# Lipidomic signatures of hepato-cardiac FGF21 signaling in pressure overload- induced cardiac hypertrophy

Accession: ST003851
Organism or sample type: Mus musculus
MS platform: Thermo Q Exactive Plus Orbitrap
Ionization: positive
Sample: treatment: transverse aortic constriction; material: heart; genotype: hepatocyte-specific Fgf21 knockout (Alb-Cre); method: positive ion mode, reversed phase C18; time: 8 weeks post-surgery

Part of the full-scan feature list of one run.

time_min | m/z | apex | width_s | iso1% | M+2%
9.91 | 320.2809 | 4.3e5 | 13 | - | -
9.95 | 208.1698 | 5.3e5 | 64 | - | -
9.98 | 275.1866 | 5.0e5 | 91 | - | -
9.98 | 178.1076 | 4.6e5 | 36 | - | -
10.01 | 190.1593 | 6.9e5 | 110 | - | -
10.01 | 293.1859 | 5.1e5 | 75 | - | -
10.01 | 243.1857 | 4.7e5 | 22 | - | -
10.01 | 171.1130 | 4.7e5 | 34 | - | -
10.01 | 396.3323 | 4.3e5 | 13 | - | -
10.04 | 778.5552 | 5.3e5 | 17 | - | -
10.07 | 283.2380 | 4.8e5 | 41 | - | -
10.07 | 661.4936 | 4.7e5 | 45 | - | -
10.07 | 262.1550 | 4.4e5 | 38 | - | -
10.13 | 212.1476 | 4.9e5 | 24 | - | -
10.17 | 265.2101 | 4.8e5 | 34 | - | -
10.20 | 800.5578 | 5.3e5 | 11 | - | -
10.20 | 268.2382 | 4.7e5 | 45 | - | -
10.23 | 893.6754 | 5.2e5 | 9 | - | -
10.23 | 321.2537 | 4.8e5 | 62 | - | -
10.26 | 163.0868 | 5.3e5 | 38 | - | -
10.26 | 183.1573 | 4.8e5 | 53 | - | -
10.29 | 256.1908 | 4.6e5 | 15 | - | -
10.29 | 573.4409 | 4.2e5 | 7 | - | -
10.32 | 320.2809 | 4.7e5 | 36 | - | -
10.32 | 275.1754 | 4.4e5 | 28 | - | -
10.35 | 285.1809 | 5.0e5 | 62 | - | -
10.35 | 340.3938 | 4.9e5 | 71 | - | -
10.38 | 265.1659 | 4.8e5 | 13 | - | -
10.41 | 784.5843 | 6.5e5 | 10 | - | -
10.41 | 241.1659 | 4.6e5 | 23 | - | -
10.41 | 661.4937 | 4.6e5 | 9 | - | -
10.41 | 279.1815 | 4.5e5 | 18 | - | -
10.41 | 245.1761 | 4.1e5 | 26 | - | -
10.51 | 285.3344 | 5.5e5 | 124 | - | -
10.54 | 304.2019 | 3.9e5 | 9 | - | -
10.57 | 843.6597 | 8.7e5 | 11 | - | -
10.57 | 750.5417 | 7.1e5 | 7 | - | -
10.57 | 396.3322 | 4.6e5 | 32 | - | -
10.63 | 758.5710 | 1.1e6 | 11 | - | -
10.66 | 155.1545 | 6.1e5 | 257 | - | -
10.70 | 173.1076 | 5.5e5 | 71 | - | -
10.70 | 187.1232 | 5.1e5 | 47 | - | -
10.70 | 161.1156 | 5.0e5 | 77 | - | -
10.73 | 230.1864 | 4.9e5 | 40 | - | -
10.76 | 236.2121 | 4.8e5 | 38 | - | -
10.76 | 307.2128 | 4.3e5 | 21 | - | -
10.79 | 261.2424 | 5.2e5 | 157 | - | -
10.82 | 242.2056 | 6.4e5 | 289 | - | -
10.82 | 213.1235 | 5.4e5 | 171 | - | -
10.82 | 307.2015 | 4.4e5 | 32 | - | -
10.82 | 151.1120 | 4.4e5 | 38 | - | -
10.85 | 272.1756 | 4.4e5 | 13 | - | -
10.91 | 310.2238 | 3.8e5 | 19 | - | -
10.95 | 880.6215 | 5.3e5 | 71 | - | -
10.95 | 275.1753 | 4.3e5 | 13 | - | -
10.98 | 162.1123 | 6.7e5 | 53 | - | -
10.98 | 197.1844 | 4.0e5 | 26 | - | -
10.98 | 228.1344 | 4.0e5 | 36 | - | -
11.01 | 265.1659 | 4.6e5 | 18 | - | -
11.01 | 236.1397 | 4.2e5 | 24 | - | -
11.04 | 162.1028 | 4.7e5 | 13 | - | -
11.07 | 730.5757 | 9.7e5 | 13 | - | -
11.07 | 279.1815 | 4.7e5 | 28 | - | -
11.07 | 230.1864 | 4.7e5 | 62 | - | -
11.07 | 304.2020 | 4.4e5 | 43 | - | -
11.07 | 254.1499 | 4.3e5 | 22 | - | -
11.07 | 256.1656 | 4.0e5 | 18 | - | -
11.11 | 283.2380 | 4.3e5 | 15 | - | -
11.11 | 749.5465 | 4.2e5 | 22 | - | -
11.19 | 275.1753 | 4.2e5 | 23 | - | -
11.23 | 186.1279 | 4.8e5 | 50 | - | -
11.23 | 163.0868 | 4.6e5 | 32 | - | -
11.26 | 340.3937 | 5.3e5 | 10 | - | -
11.26 | 181.1449 | 5.1e5 | 71 | - | -
11.26 | 307.2015 | 5.0e5 | 30 | - | -
11.29 | 774.6574 | 8.6e5 | 15 | - | -
11.32 | 636.5568 | 8.6e5 | 10 | - | -
11.32 | 252.1819 | 5.5e5 | 172 | - | -
11.32 | 178.0864 | 4.6e5 | 36 | - | -
11.32 | 171.1574 | 3.7e5 | 21 | - | -
11.35 | 661.4936 | 4.6e5 | 17 | - | -
11.35 | 157.0973 | 4.6e5 | 24 | - | -
11.39 | 256.1908 | 5.4e5 | 13 | - | -
11.39 | 754.5753 | 4.7e5 | 7 | - | -
11.39 | 396.3322 | 4.7e5 | 56 | - | -
11.39 | 310.2238 | 4.0e5 | 17 | - | -
11.41 | 761.6543 | 8.2e5 | 15 | - | -
11.41 | 162.1122 | 7.2e5 | 32 | - | -
11.41 | 768.5525 | 6.9e5 | 15 | - | -
11.41 | 269.1761 | 5.2e5 | 162 | - | -
11.44 | 861.6704 | 8.3e5 | 11 | - | -
11.44 | 239.1583 | 5.8e5 | 140 | - | -
11.44 | 171.1130 | 5.0e5 | 110 | - | -
11.44 | 840.6490 | 4.8e5 | 11 | - | -
11.44 | 241.1659 | 4.6e5 | 49 | - | -
11.44 | 283.2379 | 4.6e5 | 43 | - | -
11.44 | 187.1078 | 4.2e5 | 19 | - | -
11.44 | 617.4671 | 3.9e5 | 13 | - | -
11.48 | 221.2013 | 4.1e5 | 10 | - | -
11.48 | 307.2127 | 4.1e5 | 11 | - | -
11.48 | 272.2121 | 3.8e5 | 19 | - | -
11.48 | 267.2291 | 3.8e5 | 19 | - | -
11.54 | 162.1115 | 6.0e5 | 65 | - | -
11.54 | 159.1129 | 5.0e5 | 95 | - | -
11.54 | 183.1573 | 4.7e5 | 37 | - | -
11.54 | 254.1498 | 4.7e5 | 26 | - | -
11.57 | 242.1499 | 4.1e5 | 35 | - | -
11.60 | 340.3937 | 4.3e5 | 24 | - | -
11.60 | 321.2536 | 4.2e5 | 47 | - | -
11.63 | 263.1946 | 4.1e5 | 22 | - | -
11.69 | 228.1344 | 5.1e5 | 54 | - | -
11.69 | 223.1555 | 4.9e5 | 157 | - | -
11.69 | 162.1027 | 4.1e5 | 21 | - | -
11.69 | 180.1577 | 3.7e5 | 13 | - | -
11.73 | 796.5864 | 9.6e5 | 13 | - | -
11.73 | 268.2382 | 5.2e5 | 125 | - | -
11.73 | 313.2120 | 4.1e5 | 20 | - | -
11.76 | 184.0736 | 5.5e5 | 15 | - | -
11.76 | 259.1653 | 4.9e5 | 17 | - | -
11.79 | 201.1388 | 7.2e5 | 238 | - | -
11.79 | 304.2019 | 3.7e5 | 11 | - | -
11.82 | 831.6961 | 7.4e5 | 8 | - | -
11.82 | 795.6362 | 6.9e5 | 15 | - | -
11.82 | 187.1232 | 5.0e5 | 65 | - | -
11.85 | 180.1133 | 5.6e5 | 217 | - | -
11.85 | 236.1396 | 4.4e5 | 35 | - | -
11.88 | 275.1754 | 4.3e5 | 39 | - | -
11.88 | 197.1844 | 4.2e5 | 20 | - | -
11.91 | 162.1122 | 7.1e5 | 84 | - | -
11.91 | 202.1188 | 5.5e5 | 125 | - | -
11.91 | 178.1076 | 5.5e5 | 144 | - | -
11.91 | 209.2014 | 3.9e5 | 17 | - | -
11.97 | 197.2015 | 5.8e5 | 206 | - | -
11.97 | 193.0973 | 4.6e5 | 46 | - | -
11.97 | 245.1941 | 4.3e5 | 37 | - | -
11.97 | 198.1967 | 4.0e5 | 21 | - | -
12.01 | 307.2015 | 4.8e5 | 39 | - | -
12.01 | 202.1804 | 4.8e5 | 24 | - | -
12.01 | 319.2606 | 4.0e5 | 32 | - | -
12.04 | 252.1787 | 4.4e5 | 11 | - | -
12.04 | 543.3836 | 4.1e5 | 11 | - | -
12.07 | 256.1908 | 6.1e5 | 102 | - | -
12.07 | 236.2121 | 4.9e5 | 95 | - | -
12.10 | 170.1371 | 4.7e5 | 37 | - | -
12.13 | 211.1555 | 4.3e5 | 13 | - | -
12.13 | 216.1708 | 4.0e5 | 15 | - | -
12.16 | 254.1499 | 4.5e5 | 19 | - | -
12.19 | 173.1076 | 5.6e5 | 101 | - | -
12.19 | 285.3345 | 4.7e5 | 34 | - | -
12.25 | 830.6069 | 1.1e6 | 13 | - | -
12.25 | 310.2238 | 3.9e5 | 17 | - | -
12.28 | 826.5734 | 1.1e6 | 17 | 58 | -
12.28 | 617.4673 | 4.5e5 | 11 | - | -
12.32 | 255.1815 | 5.7e5 | 253 | - | -
12.32 | 293.2446 | 4.7e5 | 129 | - | -
12.35 | 222.1677 | 6.7e5 | 13 | - | -
12.35 | 396.3323 | 4.4e5 | 36 | - | -
12.35 | 304.2019 | 4.3e5 | 36 | - | -
12.35 | 160.0970 | 3.9e5 | 21 | - | -
12.38 | 193.1612 | 4.2e5 | 24 | - | -
12.38 | 151.1120 | 4.1e5 | 24 | - | -
12.41 | 543.3835 | 4.4e5 | 15 | - | -
12.44 | 321.2536 | 4.3e5 | 21 | - | -
12.44 | 259.1653 | 4.1e5 | 23 | - | -
12.44 | 245.1761 | 3.9e5 | 35 | - | -
12.47 | 171.1574 | 4.1e5 | 19 | - | -
12.47 | 170.1290 | 4.1e5 | 30 | - | -
12.53 | 748.6226 | 5.2e5 | 22 | - | -
12.53 | 265.1659 | 4.4e5 | 56 | - | -
12.56 | 279.1816 | 5.0e5 | 19 | - | -
12.56 | 224.1869 | 4.7e5 | 34 | - | -
12.56 | 181.1449 | 4.6e5 | 30 | - | -
12.59 | 275.1866 | 5.4e5 | 131 | - | -
12.59 | 193.0974 | 5.3e5 | 20 | - | -
12.59 | 263.1947 | 4.6e5 | 56 | - | -
12.59 | 163.1079 | 4.2e5 | 13 | - | -
12.63 | 197.1844 | 4.4e5 | 19 | - | -
12.63 | 216.1708 | 4.0e5 | 15 | - | -
12.63 | 162.1028 | 3.9e5 | 28 | - | -
12.63 | 262.2027 | 3.8e5 | 24 | - | -
12.66 | 280.2382 | 4.4e5 | 22 | - | -
12.69 | 157.0973 | 4.3e5 | 28 | - | -
12.72 | 230.1864 | 4.9e5 | 50 | - | -
12.72 | 340.3938 | 4.8e5 | 39 | - | -
12.72 | 308.1969 | 4.7e5 | 30 | - | -
12.75 | 202.1804 | 4.5e5 | 13 | - | -
12.75 | 241.1659 | 4.4e5 | 28 | - | -
12.75 | 209.2015 | 4.1e5 | 15 | - | -
12.78 | 151.1313 | 3.9e5 | 15 | - | -
12.81 | 157.1700 | 6.4e5 | 217 | - | -
12.84 | 163.0868 | 4.8e5 | 84 | - | -
12.84 | 193.1531 | 4.2e5 | 9 | - | -
12.84 | 168.1215 | 3.9e5 | 22 | - | -
12.87 | 243.1857 | 5.1e5 | 151 | - | -
12.87 | 223.1555 | 4.7e5 | 41 | - | -
12.87 | 272.2122 | 4.3e5 | 15 | - | -
12.91 | 279.1815 | 4.8e5 | 15 | - | -
12.91 | 265.2101 | 4.7e5 | 28 | - | -
13.06 | 543.3834 | 5.6e5 | 9 | - | -
13.09 | 793.5728 | 6.2e5 | 11 | - | -
